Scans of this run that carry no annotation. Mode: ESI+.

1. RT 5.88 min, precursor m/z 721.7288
major: 377.1217; 395.0413; 413.1851; 575.2753; 703.2879; 704.1488. moderate: 269.1093; 304.9862; 380.1267; 703.4561.

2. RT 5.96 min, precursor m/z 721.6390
major: 688.0852; 702.2571; 703.2388; 704.1175; 704.3602. moderate: 305.9099; 308.9969; 473.8671; 669.0396; 705.3341.

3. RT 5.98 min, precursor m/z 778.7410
major: 760.3878; 761.3512. moderate: 762.2770. minor: 437.1308; 633.2536; 730.4100; 742.3847; 743.3696; 748.4499; 759.1782.

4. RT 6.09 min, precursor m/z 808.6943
major: 790.4102; 791.3872. moderate: 663.3140; 772.4313; 778.4215; 792.4103. minor: 453.1024; 550.1450; 760.4191; 773.3705.

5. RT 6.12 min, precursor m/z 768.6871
major: 633.2078; 750.4028; 751.3683. moderate: 432.9024; 520.1315; 634.1994; 651.2543. minor: 319.9872; 538.1722; 632.7699.

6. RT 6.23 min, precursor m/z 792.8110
major: 774.4331; 775.3621. moderate: 776.3782. minor: 437.1364; 647.3049; 744.3565; 756.4493; 757.4782; 762.4335; 774.6535.

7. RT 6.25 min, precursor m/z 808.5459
major: 790.4045. moderate: 385.9993; 403.8889; 791.3617; 792.3696. minor: 335.9603; 354.0083; 663.2872; 772.4048; 778.3638.

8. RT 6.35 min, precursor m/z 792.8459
major: 774.4344. moderate: 437.1260; 647.3074; 756.4348; 762.4587; 775.3411; 776.3903. minor: 534.1861; 757.4587; 774.6703.

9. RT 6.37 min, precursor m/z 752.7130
major: 522.1366; 635.2483; 734.4270; 735.3882. moderate: 432.9974; 523.1306; 636.1974. minor: 320.0325; 451.0526; 736.4274.

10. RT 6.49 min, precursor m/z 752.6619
major: 522.1468; 635.2468; 734.4222; 735.3849. moderate: 523.1371; 636.2413. minor: 320.0117; 404.9306; 433.0102; 617.2438.

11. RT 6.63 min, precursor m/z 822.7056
major: 790.4277; 792.3885; 804.4232. moderate: 453.1526; 564.1440; 677.2796; 772.3959; 791.4195; 805.3632; 806.4041.

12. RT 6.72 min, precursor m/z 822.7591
major: 790.3998; 791.3624; 792.3927; 804.4172; 805.4031. moderate: 677.2549; 678.3437; 760.3876; 793.4135; 803.4204.

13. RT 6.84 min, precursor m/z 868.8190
major: 435.9792; 437.9812; 453.9578. moderate: 436.9733. minor: 438.9627; 451.9834; 454.9661.

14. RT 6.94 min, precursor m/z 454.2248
major: 289.8979; 367.9378. moderate: 179.9244; 267.9444; 269.0038; 368.9221; 435.9232. minor: 226.9677; 290.9263; 350.9220.

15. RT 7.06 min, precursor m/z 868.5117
major: 435.9829; 437.9704; 453.9861. moderate: 436.9896; 454.9554; 784.4590. minor: 752.3490; 785.1475; 785.6630; 786.3738.

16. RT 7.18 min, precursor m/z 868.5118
major: 437.9775; 453.9754. moderate: 435.9724. minor: 407.0002; 436.9974; 439.0151; 452.0130; 454.9449; 850.2250.

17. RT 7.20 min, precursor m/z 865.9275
major: 435.9143; 437.9791; 450.0740; 451.9639; 453.9868; 848.2863. moderate: 433.9383; 830.2718; 832.3093; 847.2744.

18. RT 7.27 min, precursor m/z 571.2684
major: 555.8955. moderate: 510.9129; 538.9263; 556.8744. minor: 511.8700; 512.8707; 539.9025; 540.8824; 557.8558.

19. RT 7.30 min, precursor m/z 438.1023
major: 273.9355; 419.9446. moderate: 221.8606; 268.9421; 274.9024; 294.9842; 337.0081; 365.0001; 394.9272; 420.8701.

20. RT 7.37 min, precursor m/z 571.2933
major: 555.8960. moderate: 510.8610; 538.8914; 556.8684. minor: 511.9084; 512.8996; 539.9854; 540.8929; 552.2045; 557.9310.

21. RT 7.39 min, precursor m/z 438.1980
major: 273.9693; 394.9755; 419.9240; 420.9363. moderate: 268.9896; 335.9136; 336.9459; 392.9084; 395.9421; 405.9429.

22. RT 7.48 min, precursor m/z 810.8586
major: 438.1816; 779.1819; 791.2641; 792.2622; 793.2676. moderate: 372.9906; 439.0083; 573.0215; 749.1020; 751.2676.

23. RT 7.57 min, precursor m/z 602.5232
major: 296.0901; 314.0368. moderate: 185.0049; 213.0403; 284.0156; 297.1046; 395.9732; 583.9103; 584.2825; 585.0835.

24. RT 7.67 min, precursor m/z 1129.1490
major: 611.2407; 793.3519; 993.5046; 1110.6492; 1111.6240. moderate: 583.2315; 680.2704; 794.3701; 880.4006; 1067.6733.

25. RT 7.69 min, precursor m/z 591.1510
major: 213.9947; 232.0878; 359.9536; 377.9281; 429.1429; 474.9838; 512.1056; 557.9508; 573.0684; 574.1760.

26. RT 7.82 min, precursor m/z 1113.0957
major: 611.2098; 882.4368; 883.4214; 995.5375; 1094.7026; 1095.6654. moderate: 583.2386; 793.3347; 996.5152; 1069.6965.

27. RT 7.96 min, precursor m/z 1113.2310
major: 611.2384; 882.4368; 995.5211; 1094.6677; 1095.6432. moderate: 583.2089; 793.3903; 794.4012; 883.4284; 996.4982.

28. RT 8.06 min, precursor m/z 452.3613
major: 211.9954; 273.8875; 434.0153. moderate: 207.9283; 274.8343; 312.1127; 337.0247; 337.9594; 408.9563; 420.0094.

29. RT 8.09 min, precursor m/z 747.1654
major: 436.9796; 438.0061; 457.1711; 644.1910; 704.3605; 727.2012; 729.2162; 730.3042. moderate: 458.0101; 728.1451.

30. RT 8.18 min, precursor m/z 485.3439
major: 385.0053; 428.9876; 467.0408; 468.0696. moderate: 196.9221; 210.8519; 266.8880; 385.9553; 430.0239; 453.0272.

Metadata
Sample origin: Fungi
Acquired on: amaZon X
Preparation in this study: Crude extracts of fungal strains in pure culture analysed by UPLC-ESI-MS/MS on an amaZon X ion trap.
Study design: Crude extracts of many fungal strains isolated from plant root endosphere were profiled by UPLC-ESI-MS/MS for chemotaxonomy. Each run is a different strain in pure culture.
This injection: method: UPLC-ESI-MS/MS, amaZon X; setting: root endosphere isolate; material: crude extract of pure fungal culture
Project: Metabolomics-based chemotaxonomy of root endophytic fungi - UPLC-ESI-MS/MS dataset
